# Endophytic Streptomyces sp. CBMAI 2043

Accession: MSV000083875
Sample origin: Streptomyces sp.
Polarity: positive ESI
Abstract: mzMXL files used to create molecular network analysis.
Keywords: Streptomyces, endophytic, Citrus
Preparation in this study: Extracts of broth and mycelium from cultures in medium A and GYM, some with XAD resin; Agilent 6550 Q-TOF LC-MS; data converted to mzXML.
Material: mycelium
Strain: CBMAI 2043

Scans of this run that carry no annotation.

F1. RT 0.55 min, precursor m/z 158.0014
m/z: 56.940,56.963,60.987,63.001,72.081,84.960,97.970,102.014,113.964,118.021,120.024,121.050,133.099,138.032
norm. int.: 0.276,0.146,0.201,0.114,0.345,0.453,0.111,1.000,0.152,0.129,0.684,0.786,0.077,0.073

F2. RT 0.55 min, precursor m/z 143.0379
m/z: 56.964,60.986,62.929,64.927,70.013,78.997,88.993,102.013,103.016,103.956
norm. int.: 0.119,1.000,0.081,0.022,0.023,0.120,0.121,0.347,0.024,0.035

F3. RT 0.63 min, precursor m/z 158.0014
m/z: 56.943,60.987,63.002,72.081,72.986,78.998,84.959,97.967,100.941,101.951,102.013,106.992,107.952,117.058,120.024,121.051,138.034,146.073
norm. int.: 0.727,0.252,0.106,0.290,0.365,0.125,0.402,0.205,0.104,0.106,1.000,0.085,0.154,0.069,0.653,0.616,0.199,0.135

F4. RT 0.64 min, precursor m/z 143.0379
m/z: 56.964,60.986,62.929,62.982,70.012,78.997,80.994,84.959,88.023,88.992,97.007,102.013,104.008,120.023
norm. int.: 0.151,1.000,0.087,0.056,0.024,0.072,0.033,0.047,0.025,0.153,0.040,0.334,0.032,0.038

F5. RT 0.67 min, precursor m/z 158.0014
m/z: 56.942,56.965,60.046,60.987,67.028,72.988,84.949,84.959,94.038,97.967,102.013,103.008,107.028,107.049,113.964,116.976,120.024,121.051
norm. int.: 0.251,0.165,0.096,0.135,0.099,0.206,0.046,0.124,0.078,0.341,1.000,0.225,0.073,0.082,0.085,0.078,0.327,0.353

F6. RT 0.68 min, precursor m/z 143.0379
m/z: 56.964,60.986,61.007,62.930,62.982,64.926,78.997,79.019,84.960,88.023,88.992,102.014,103.955,104.008,105.954,120.024,121.967,131.961
norm. int.: 0.148,1.000,0.040,0.090,0.021,0.022,0.147,0.042,0.040,0.059,0.178,0.349,0.075,0.066,0.033,0.069,0.025,0.040

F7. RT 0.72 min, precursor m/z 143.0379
m/z: 56.965,60.986,61.007,62.004,62.929,62.982,64.926,78.997,84.960,88.022,88.992,102.014,103.016,104.010,120.024,131.963
norm. int.: 0.150,1.000,0.024,0.023,0.051,0.025,0.023,0.127,0.073,0.059,0.113,0.535,0.021,0.037,0.063,0.027

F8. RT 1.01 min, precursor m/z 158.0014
m/z: 56.966,57.942,60.955,63.003,72.987,76.932,84.959,97.969,98.982,100.934,102.014,103.009,113.963,116.976,118.040,120.024,121.050,143.059
norm. int.: 0.193,0.216,0.141,0.350,0.613,0.113,0.229,0.296,0.340,0.192,1.000,0.105,0.167,0.395,0.160,0.641,0.875,0.308

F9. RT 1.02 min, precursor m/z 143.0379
m/z: 56.964,60.986,62.929,64.926,64.953,78.997,79.017,84.960,88.023,88.992,97.007,102.013,103.956,104.008,120.024,128.106
norm. int.: 0.141,1.000,0.051,0.024,0.025,0.069,0.051,0.109,0.037,0.199,0.028,0.254,0.031,0.046,0.068,0.036

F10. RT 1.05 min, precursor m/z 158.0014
m/z: 56.942,59.072,60.043,60.985,63.002,72.081,72.938,73.989,84.959,102.013,103.009,114.962,116.968,120.023,121.051,127.971,146.075,151.099
norm. int.: 0.299,0.178,0.189,0.310,0.193,0.176,0.383,0.081,1.000,1.000,0.106,0.330,0.077,0.079,0.878,0.171,0.161,0.144

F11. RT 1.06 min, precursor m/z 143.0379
m/z: 56.964,60.986,61.022,62.930,78.997,79.019,84.960,88.992,102.013,103.955,104.008
norm. int.: 0.159,1.000,0.021,0.073,0.146,0.036,0.058,0.081,0.260,0.036,0.020

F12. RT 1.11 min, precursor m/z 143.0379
m/z: 56.964,60.986,62.928,62.990,64.926,70.013,78.997,79.018,84.959,88.023,88.993,102.013,103.956,120.024
norm. int.: 0.075,1.000,0.085,0.021,0.026,0.042,0.121,0.039,0.075,0.037,0.112,0.253,0.032,0.023

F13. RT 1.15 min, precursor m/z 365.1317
m/z: 74.097,127.015,145.029,225.915,234.990,237.911,242.874,243.100,260.898,266.884,267.885,268.894,269.019,273.875,277.906,284.893,324.266,365.136
norm. int.: 0.200,0.093,0.045,0.093,0.062,0.089,0.072,0.311,0.056,0.171,0.033,0.231,0.050,0.033,0.033,0.113,0.069,1.000

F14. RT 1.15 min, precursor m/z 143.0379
m/z: 56.964,58.065,60.986,61.006,62.929,62.982,70.012,72.081,78.997,79.019,84.960,88.992,102.013,104.009,120.023
norm. int.: 0.111,0.022,1.000,0.036,0.153,0.030,0.060,0.034,0.127,0.040,0.122,0.172,0.490,0.034,0.033

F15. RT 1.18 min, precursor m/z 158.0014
m/z: 56.942,56.964,60.958,60.987,63.001,72.985,84.959,92.057,97.970,98.985,102.013,102.092,115.055,116.976,117.984,120.024,121.050,124.964
norm. int.: 0.542,0.244,0.207,0.283,0.082,0.286,1.000,0.191,0.364,0.211,0.812,0.117,0.115,0.270,0.125,0.166,0.636,0.212

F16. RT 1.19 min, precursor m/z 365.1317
m/z: 73.076,110.105,127.015,155.055,163.081,195.034,202.854,238.893,243.098,251.241,264.883,266.884,284.894,288.909,309.360,324.334,330.892,365.136
norm. int.: 0.036,0.040,0.046,0.044,0.052,0.039,0.025,0.021,0.052,0.032,0.051,0.178,0.099,0.075,0.025,0.053,0.066,1.000

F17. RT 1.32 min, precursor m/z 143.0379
m/z: 56.964,60.987,61.007,62.929,64.927,70.013,78.996,79.018,84.960,88.993,97.007,102.013,103.955,104.006,120.024,131.961
norm. int.: 0.085,1.000,0.044,0.056,0.022,0.023,0.080,0.032,0.093,0.109,0.023,0.373,0.038,0.027,0.039,0.023

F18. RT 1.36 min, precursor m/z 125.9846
m/z: 56.966,57.072,58.064,68.022,69.078,70.941,77.000,82.945,84.961,84.985,85.048,86.020,86.095,86.908,88.075,112.098,120.969
norm. int.: 0.418,0.332,1.000,0.169,0.038,0.279,0.552,0.121,0.391,0.285,0.365,0.093,0.141,0.297,0.225,0.407,0.629

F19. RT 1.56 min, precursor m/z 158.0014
m/z: 56.942,56.964,59.071,72.988,78.995,84.959,85.080,88.979,97.969,101.951,102.014,103.020,106.992,116.976,120.028,121.050,136.110,138.035
norm. int.: 0.120,0.198,0.265,0.246,0.111,0.268,0.024,0.063,0.259,0.147,0.602,0.061,0.095,0.333,0.086,1.000,0.028,0.045

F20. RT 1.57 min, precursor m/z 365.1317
m/z: 59.059,74.096,98.985,123.115,183.077,211.194,214.893,239.861,240.895,243.100,249.802,254.870,263.922,266.881,302.902,309.097,324.921,365.136
norm. int.: 0.047,0.065,0.029,0.160,0.057,0.056,0.026,0.039,0.027,0.126,0.041,0.033,0.047,0.107,0.078,0.068,0.097,1.000

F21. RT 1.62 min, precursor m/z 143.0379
m/z: 56.964,60.986,61.006,62.929,78.997,84.959,88.992,102.014,103.015,120.023,131.963
norm. int.: 0.148,1.000,0.048,0.047,0.178,0.065,0.125,0.322,0.027,0.073,0.023

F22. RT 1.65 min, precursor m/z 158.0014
m/z: 56.941,56.964,59.008,60.987,72.081,72.985,82.013,84.959,97.970,98.982,99.933,102.014,114.048,120.022,121.051,131.047,138.035,143.080
norm. int.: 0.454,0.780,0.268,0.352,0.854,0.572,0.348,0.797,0.465,0.163,0.094,0.640,0.217,1.000,0.984,0.201,0.151,0.165

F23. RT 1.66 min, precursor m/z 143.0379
m/z: 56.964,60.986,61.009,62.929,70.012,78.997,79.018,84.959,88.024,88.992,102.013,103.955,104.010,120.024,121.967,131.963
norm. int.: 0.151,1.000,0.023,0.064,0.021,0.150,0.108,0.199,0.062,0.181,0.362,0.076,0.046,0.051,0.034,0.021

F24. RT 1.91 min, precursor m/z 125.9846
m/z: 58.065,60.988,65.040,68.071,70.941,77.001,84.959,85.050,86.006,95.951,96.012,100.078,111.003
norm. int.: 1.000,0.412,0.227,0.283,0.735,0.295,0.304,0.462,0.408,0.732,0.283,0.171,0.040

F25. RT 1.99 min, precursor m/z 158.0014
m/z: 59.006,60.984,63.004,72.078,72.985,84.959,91.055,94.041,97.968,100.931,102.013,103.007,106.992,120.024,121.052,137.038,144.053
norm. int.: 0.180,0.094,0.056,0.134,0.090,0.315,0.040,0.059,0.179,0.176,0.476,0.120,0.147,0.521,1.000,0.040,0.122

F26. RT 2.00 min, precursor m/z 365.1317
m/z: 77.037,95.083,98.982,105.031,155.051,184.080,203.145,208.875,212.916,224.898,237.858,265.916,266.879,279.099,289.868,323.348,325.868,365.134
norm. int.: 0.288,0.082,0.242,0.068,0.068,0.085,0.176,0.120,0.066,0.323,0.156,0.098,0.216,0.057,0.258,0.108,0.195,1.000

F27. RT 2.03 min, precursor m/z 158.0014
m/z: 56.942,59.006,60.957,61.928,68.051,72.987,78.995,84.959,102.013,102.091,103.011,120.024,121.051,124.068,128.939,138.034
norm. int.: 0.156,0.145,0.064,0.276,0.084,0.199,0.073,0.429,1.000,0.135,0.076,0.253,0.420,0.024,0.057,0.177

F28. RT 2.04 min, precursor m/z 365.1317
m/z: 74.096,84.959,98.985,127.015,142.940,145.026,155.047,156.052,202.889,243.096,254.953,257.027,266.850,266.883,267.907,326.885,332.916,365.137
norm. int.: 0.178,0.134,0.089,0.177,0.061,0.100,0.300,0.048,0.065,0.139,0.046,0.130,0.050,0.110,0.097,0.056,0.066,1.000

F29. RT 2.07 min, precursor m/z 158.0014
m/z: 54.944,56.942,56.963,61.039,67.028,72.987,80.974,84.959,97.970,101.948,102.013,116.974,120.023,121.018,121.052,131.052,133.103
norm. int.: 0.089,0.296,0.308,0.177,0.288,0.916,0.053,0.322,0.230,0.071,0.743,0.627,0.760,0.183,1.000,0.106,0.223

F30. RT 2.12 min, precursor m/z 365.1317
m/z: 127.014,155.047,164.106,197.902,210.888,211.149,217.908,226.873,236.855,243.095,256.851,278.920,284.893,311.283,327.176,327.229,349.219,365.136
norm. int.: 0.032,0.077,0.066,0.061,0.068,0.098,0.029,0.056,0.142,0.045,0.096,0.074,0.037,0.030,0.041,0.125,0.059,1.000

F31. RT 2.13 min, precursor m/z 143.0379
m/z: 56.964,60.957,60.986,61.008,62.927,70.012,78.996,84.960,88.993,102.013,120.024,131.963
norm. int.: 0.100,0.043,1.000,0.030,0.046,0.027,0.121,0.087,0.042,0.247,0.050,0.031

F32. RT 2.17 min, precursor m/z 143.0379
m/z: 56.964,60.957,60.986,61.007,62.928,64.927,70.012,72.081,77.018,78.997,79.018,84.959,88.993,102.013,103.956,104.009,120.025,131.964
norm. int.: 0.224,0.025,1.000,0.079,0.100,0.029,0.033,0.020,0.026,0.134,0.090,0.089,0.226,0.420,0.062,0.032,0.054,0.033

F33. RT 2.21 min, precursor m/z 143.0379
m/z: 56.965,60.957,60.987,62.928,78.998,79.018,84.959,88.023,88.992,90.995,102.013,104.010,105.952,120.024,121.964,128.104,129.112,131.962
norm. int.: 0.266,0.022,1.000,0.070,0.192,0.043,0.079,0.042,0.129,0.022,0.221,0.023,0.034,0.048,0.029,0.024,0.030,0.049

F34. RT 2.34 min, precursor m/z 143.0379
m/z: 56.964,60.987,62.929,70.013,78.996,79.018,84.962,88.023,88.993,100.075,102.013,103.017,104.008,120.024
norm. int.: 0.188,1.000,0.050,0.042,0.197,0.030,0.039,0.021,0.098,0.031,0.484,0.050,0.026,0.052

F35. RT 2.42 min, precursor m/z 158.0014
m/z: 56.942,60.984,63.001,68.981,74.099,78.998,84.960,88.114,91.055,97.968,102.013,116.976,119.979,121.018,121.050,130.020,132.090,137.990
norm. int.: 0.248,0.047,0.277,0.211,0.050,0.112,0.632,0.064,0.076,0.382,1.000,0.165,0.073,0.135,0.505,0.229,0.104,0.052

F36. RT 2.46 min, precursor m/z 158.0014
m/z: 54.947,56.942,60.957,67.028,72.985,78.998,84.960,97.120,97.967,99.936,102.013,116.976,120.024,121.051,123.946,124.893,138.035
norm. int.: 0.069,0.039,0.057,0.084,0.223,0.050,0.163,0.021,0.201,0.066,0.596,0.051,0.219,1.000,0.025,0.049,0.049

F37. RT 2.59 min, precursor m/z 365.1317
m/z: 74.097,87.045,118.000,127.015,143.031,156.025,156.176,186.118,203.052,230.029,231.987,242.109,243.095,276.076,306.085,308.065,356.416,365.136
norm. int.: 0.086,0.020,0.038,0.031,0.105,0.131,0.100,0.093,0.037,0.106,0.055,0.053,0.129,0.033,0.063,0.042,0.019,1.000

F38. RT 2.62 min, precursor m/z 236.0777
m/z: 57.070,81.067,111.044,125.023,125.059,137.024,149.011,151.010,153.056,162.043,163.043,164.041,177.066,179.063,181.050,191.107,195.101,236.081
norm. int.: 0.257,0.073,0.313,0.080,0.220,0.110,1.000,0.124,0.139,0.831,0.095,0.252,0.606,0.082,0.203,0.115,0.108,0.067

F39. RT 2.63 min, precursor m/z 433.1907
m/z: 149.012,150.016,177.066,192.090,236.080,237.083,238.078
norm. int.: 0.383,0.030,0.107,0.041,1.000,0.093,0.088

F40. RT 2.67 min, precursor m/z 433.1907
m/z: 57.068,97.098,128.116,149.010,177.065,192.090,193.095,210.056,215.014,236.080,237.083,238.081,263.064,290.079,320.984,334.864,347.886,353.094
norm. int.: 0.035,0.046,0.038,0.125,0.126,0.102,0.033,0.038,0.030,1.000,0.063,0.107,0.031,0.062,0.031,0.034,0.072,0.042

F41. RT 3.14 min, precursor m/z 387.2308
m/z: 118.086,119.090,211.109,270.157,271.159
norm. int.: 0.989,0.089,0.167,1.000,0.163

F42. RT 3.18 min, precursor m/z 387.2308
m/z: 58.064,118.086,119.088,156.042,210.126,211.109,212.106,228.134,255.980,259.048,270.155,271.159,314.134,328.904,329.252
norm. int.: 0.034,0.957,0.078,0.029,0.028,0.163,0.046,0.027,0.022,0.024,1.000,0.196,0.023,0.030,0.020

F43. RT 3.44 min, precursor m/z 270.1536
m/z: 70.065,97.075,141.065,141.078,165.104,172.934,182.130,183.113,190.945,192.111,210.126,211.109,212.112,213.116,228.130,253.131,270.156
norm. int.: 0.037,0.033,0.023,0.024,0.106,0.062,0.037,0.078,0.042,0.028,0.079,1.000,0.105,0.021,0.023,0.041,0.127

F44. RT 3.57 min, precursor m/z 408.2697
m/z: 58.065,99.081,116.069,116.107,117.110,118.110,142.122,172.115,202.996,204.057,236.973,255.041,293.096,308.843,324.004,328.863
norm. int.: 0.513,0.047,0.023,1.000,0.173,0.021,0.025,0.086,0.020,0.027,0.056,0.044,0.028,0.026,0.031,0.022

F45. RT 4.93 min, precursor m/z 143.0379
m/z: 56.964,60.986,61.007,70.012,78.997,79.017,84.959,88.023,88.992,102.013,103.955,120.024
norm. int.: 0.211,1.000,0.054,0.047,0.114,0.030,0.056,0.043,0.079,0.354,0.040,0.062

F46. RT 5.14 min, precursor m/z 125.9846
m/z: 58.066,77.001,77.032,81.067,84.962,86.011,86.062,86.102,88.077,93.058,98.985,110.057,120.976
norm. int.: 1.000,0.828,0.030,0.518,0.360,0.175,0.253,0.068,0.402,0.265,0.093,0.398,0.119

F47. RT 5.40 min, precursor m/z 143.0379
m/z: 56.964,60.986,61.007,62.982,64.926,68.981,70.013,73.064,78.997,79.017,81.015,84.960,88.023,88.992,100.077,102.013,103.053,120.024
norm. int.: 0.216,1.000,0.054,0.031,0.030,0.026,0.085,0.023,0.110,0.064,0.024,0.114,0.022,0.156,0.050,0.445,0.021,0.025

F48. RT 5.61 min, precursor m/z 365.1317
m/z: 116.106,123.099,127.015,137.119,142.085,174.059,177.057,185.094,186.092,200.895,206.911,233.041,237.873,266.884,285.196,288.833,306.907,365.134
norm. int.: 0.124,0.042,0.084,0.067,0.045,0.106,0.105,0.095,0.051,0.078,0.040,0.049,0.054,0.053,0.079,0.074,0.042,1.000

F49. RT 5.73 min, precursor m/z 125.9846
m/z: 57.073,58.068,82.074,83.072,84.959,86.094,93.055,97.966,98.985,122.965
norm. int.: 0.090,0.105,0.298,0.702,0.920,1.000,0.419,0.464,0.723,0.834

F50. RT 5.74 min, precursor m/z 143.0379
m/z: 55.017,56.964,60.987,61.007,70.013,70.065,72.078,78.996,84.960,88.992,97.030,102.013,102.092,103.011,103.955,117.069,120.025,128.061
norm. int.: 0.048,0.192,1.000,0.059,0.035,0.022,0.023,0.099,0.134,0.125,0.021,0.259,0.031,0.025,0.026,0.024,0.052,0.028

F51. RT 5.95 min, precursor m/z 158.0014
m/z: 54.947,56.943,56.963,58.067,59.072,60.987,72.987,84.959,97.969,101.951,102.013,113.068,116.047,117.069,120.024,121.051,141.075,144.049
norm. int.: 0.339,0.305,0.199,0.200,0.142,0.178,0.239,0.557,0.144,0.382,0.675,0.117,0.144,0.350,0.594,1.000,0.095,0.102

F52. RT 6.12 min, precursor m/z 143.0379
m/z: 56.964,60.986,68.049,78.997,79.017,80.992,84.961,88.992,90.987,102.013,120.022,122.020
norm. int.: 0.128,1.000,0.022,0.174,0.025,0.026,0.069,0.233,0.030,0.346,0.023,0.032

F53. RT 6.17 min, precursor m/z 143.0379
m/z: 53.037,56.964,60.986,61.007,62.930,62.982,78.997,79.018,84.959,88.023,88.992,97.008,102.013,103.017,103.954,117.069,118.067,120.024
norm. int.: 0.031,0.242,1.000,0.052,0.029,0.029,0.119,0.066,0.195,0.055,0.244,0.031,0.311,0.053,0.037,0.032,0.047,0.106

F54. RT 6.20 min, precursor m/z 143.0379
m/z: 56.964,60.986,70.012,78.998,79.018,84.960,86.059,88.992,102.014,104.007
norm. int.: 0.117,1.000,0.072,0.093,0.026,0.164,0.024,0.178,0.338,0.038

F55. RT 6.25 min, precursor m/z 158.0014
m/z: 56.942,58.027,72.887,72.987,84.960,84.998,88.985,91.055,97.970,100.033,100.931,102.013,103.008,106.992,114.067,120.024,121.051,144.062
norm. int.: 0.357,0.167,0.075,0.200,0.961,0.097,0.105,0.091,0.300,0.084,0.133,1.000,0.161,0.262,0.271,0.596,0.483,0.074

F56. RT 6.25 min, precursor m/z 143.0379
m/z: 56.965,60.957,60.986,61.006,78.997,79.017,84.959,88.023,88.992,102.013,103.955
norm. int.: 0.069,0.026,1.000,0.056,0.091,0.063,0.067,0.037,0.106,0.375,0.020

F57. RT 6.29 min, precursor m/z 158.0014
m/z: 56.964,59.012,63.002,64.978,72.081,72.985,79.947,84.082,84.959,91.052,94.041,98.984,99.936,102.013,105.066,121.052,139.983,146.072
norm. int.: 0.125,0.033,0.080,0.102,0.268,0.490,0.143,0.045,1.000,0.057,0.098,0.042,0.092,0.588,0.129,0.445,0.044,0.092

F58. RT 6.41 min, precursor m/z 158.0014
m/z: 56.940,57.068,60.957,63.001,72.078,76.931,84.959,91.051,94.041,98.985,102.013,105.068,106.068,110.009,120.024,121.050,123.101,138.031
norm. int.: 0.138,0.236,0.215,0.151,0.167,0.099,0.449,0.089,0.157,0.124,0.375,0.067,0.106,0.098,0.356,1.000,0.152,0.258

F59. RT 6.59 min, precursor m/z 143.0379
m/z: 56.964,59.007,60.986,62.929,64.927,70.012,72.042,78.996,79.018,84.044,84.960,86.095,88.022,88.993,102.013,104.007,120.026,131.962
norm. int.: 0.159,0.021,1.000,0.054,0.035,0.122,0.030,0.174,0.058,0.023,0.070,0.032,0.046,0.108,0.333,0.030,0.054,0.030

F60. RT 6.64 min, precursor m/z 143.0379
m/z: 50.002,54.995,56.965,60.987,61.007,62.929,62.982,70.012,72.043,78.997,79.016,84.960,88.023,88.992,102.013,120.024,129.108
norm. int.: 0.059,0.064,0.104,1.000,0.039,0.041,0.050,0.041,0.032,0.121,0.074,0.107,0.040,0.275,0.264,0.058,0.025

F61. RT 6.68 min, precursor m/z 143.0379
m/z: 56.965,60.987,62.927,70.012,78.997,79.017,84.959,88.022,88.993,102.013,103.957,105.070,120.024,122.026
norm. int.: 0.155,1.000,0.023,0.078,0.117,0.077,0.115,0.053,0.067,0.291,0.021,0.030,0.061,0.027

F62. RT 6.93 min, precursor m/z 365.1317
m/z: 59.060,75.102,98.982,155.047,160.113,163.079,180.101,190.122,237.112,243.095,262.179,266.867,284.893,290.180,321.204,323.214,328.231,365.133
norm. int.: 0.148,0.047,0.242,0.069,0.130,0.046,0.068,0.060,0.096,0.081,0.091,0.161,0.113,0.062,0.092,0.102,0.062,1.000

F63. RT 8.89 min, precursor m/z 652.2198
m/z: 106.952,250.015,265.097,291.027,335.011,338.028,338.173,348.170,353.023,361.025,392.077,499.099,500.902,517.325,547.293,552.129,553.131,652.228
norm. int.: 0.008,0.011,0.009,0.006,0.028,0.009,0.017,0.007,0.020,0.007,0.010,0.012,0.009,0.014,0.011,0.045,0.009,1.000

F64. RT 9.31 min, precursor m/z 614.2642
m/z: 137.964,182.022,240.054,281.058,314.052,337.126,363.123,414.155,415.158,454.150,496.153,497.162,514.185,554.245,569.268,597.244,598.241,614.272
norm. int.: 0.019,0.023,0.020,0.025,0.038,0.028,0.025,0.104,0.040,0.019,0.024,0.023,0.031,0.025,0.030,0.020,0.036,1.000

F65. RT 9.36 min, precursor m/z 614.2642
m/z: 172.115,188.026,226.120,239.048,252.052,285.074,322.085,340.153,377.142,414.158,496.157,511.782,562.331,573.791,586.295,592.118,597.247,614.272
norm. int.: 0.026,0.063,0.058,0.030,0.088,0.027,0.025,0.050,0.029,0.113,0.109,0.028,0.035,0.056,0.036,0.040,0.024,1.000

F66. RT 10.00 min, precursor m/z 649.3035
m/z: 74.058,189.089,266.009,436.114,475.785,491.115,505.130,538.795,539.797,545.208,546.177,549.124,552.122,553.122,587.064,605.116,619.222,649.310
norm. int.: 0.020,0.014,0.015,0.025,0.016,0.025,0.015,0.032,0.015,0.015,0.021,0.028,0.020,0.020,0.031,0.025,0.014,1.000

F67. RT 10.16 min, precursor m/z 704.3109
m/z: 176.142,321.179,340.119,365.134,414.157,579.231,597.245,598.248,599.248,704.318
norm. int.: 0.026,0.023,0.025,0.029,0.023,0.028,1.000,0.327,0.067,0.642

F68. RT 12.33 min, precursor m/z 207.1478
m/z: 57.070,59.049,73.065,84.960,94.064,95.072,96.080,108.080,121.075,135.091,135.104,150.091,150.128,152.108,153.103,177.115,192.138,207.149
norm. int.: 0.031,0.027,0.026,1.000,0.049,0.041,0.028,0.040,0.030,0.035,0.037,0.066,0.112,0.026,0.045,0.044,0.040,0.149

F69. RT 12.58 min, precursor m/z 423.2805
m/z: 73.065,74.067,164.111,173.123,214.918,251.144,282.122,290.168,309.158,351.228,351.305,351.900,352.232,391.260,392.266,406.246,416.188,423.286
norm. int.: 1.000,0.049,0.025,0.039,0.033,0.029,0.056,0.024,0.029,0.980,0.036,0.027,0.255,0.130,0.059,0.048,0.032,0.586

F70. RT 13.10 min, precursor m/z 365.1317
m/z: 58.066,74.059,155.047,170.117,189.139,191.084,192.102,232.173,236.149,238.124,254.141,275.049,280.186,301.085,303.168,348.208,354.212,365.136
norm. int.: 0.123,0.130,0.134,0.115,0.132,0.111,0.229,0.113,0.134,0.119,0.252,0.143,0.145,0.176,0.140,0.122,0.184,1.000

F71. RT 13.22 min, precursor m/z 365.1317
m/z: 58.065,83.058,96.080,139.049,186.923,192.101,212.126,216.136,219.181,239.026,243.096,277.134,283.919,310.174,311.179,321.155,350.172,365.134
norm. int.: 0.180,0.166,0.132,0.193,0.132,0.185,0.121,0.126,0.130,0.227,0.243,0.188,0.162,0.204,0.124,0.152,0.136,1.000

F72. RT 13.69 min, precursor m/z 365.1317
m/z: 58.065,74.066,136.109,138.093,152.104,152.145,164.111,168.138,174.102,192.139,214.122,218.153,220.133,235.151,239.299,333.209,334.213,349.286
norm. int.: 0.979,0.585,0.437,0.417,0.546,0.839,0.512,0.462,0.594,1.000,0.769,0.485,0.425,0.419,0.496,0.600,0.476,0.560

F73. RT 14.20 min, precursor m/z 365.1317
m/z: 58.065,74.096,127.015,150.124,156.103,196.117,218.118,223.069,230.159,232.134,234.150,306.169,309.196,337.152,351.200,351.241,352.174,365.135
norm. int.: 0.167,0.125,0.125,0.186,0.127,0.129,0.224,0.123,0.168,0.155,0.138,0.164,0.144,0.150,0.136,0.170,0.186,1.000

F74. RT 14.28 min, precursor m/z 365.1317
m/z: 58.065,73.065,96.960,126.091,150.128,154.123,164.106,226.144,240.157,243.100,249.157,284.957,292.191,307.217,324.179,336.172,351.235,365.136
norm. int.: 0.305,0.265,0.155,0.346,0.203,0.210,0.236,0.169,0.271,0.160,0.182,0.271,0.203,0.176,0.212,0.153,0.196,1.000
